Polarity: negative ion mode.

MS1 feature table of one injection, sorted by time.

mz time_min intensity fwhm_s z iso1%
191.924 8.36 3.0e0 3 - -
206.972 8.37 1.5e1 4 - -
162.985 8.37 1.1e1 7 - -
129.932 8.38 5.1e0 3 - -
180.864 8.38 4.3e0 6 - -
128.876 8.38 3.0e0 4 - -
187.972 8.38 3.0e0 4 - -
172.868 8.39 9.5e0 4 - -
297.792 8.39 2.0e0 5 - -
379.782 8.40 4.1e0 4 - -
159.873 8.41 5.1e0 3 - -
135.900 8.41 8.7e0 7 - -
215.867 8.42 7.1e0 4 - -
168.991 8.42 3.0e0 7 - -
172.828 8.43 7.1e0 4 - -
187.846 8.43 7.1e0 4 - -
210.959 8.43 4.1e0 4 - -
125.875 8.44 2.9e1 4 - -
173.870 8.44 1.7e1 5 - -
187.982 8.44 7.1e0 2 - -
241.790 8.44 4.1e0 4 - -
177.863 8.44 2.0e0 5 - -
197.807 8.46 1.0e1 5 - -
160.919 8.46 5.1e0 5 - -
118.988 8.46 5.1e0 6 - -
178.832 8.46 3.0e0 3 - -
1236.336 8.46 2.0e0 6 - -
178.981 8.46 1.2e1 6 - -
160.844 8.46 1.2e1 11 - -
143.874 8.46 4.1e0 3 - -
117.928 8.47 2.2e1 10 - -
145.932 8.47 2.0e1 8 - -
216.850 8.47 5.1e0 4 - -
125.932 8.48 1.2e1 6 - -
107.903 8.48 2.0e0 6 - -
134.993 8.50 1.4e1 4 - -
161.853 8.50 7.6e0 4 - -
206.976 8.51 1.9e1 4 - -
118.933 8.51 8.0e0 5 - -
126.878 8.51 5.2e0 6 - -
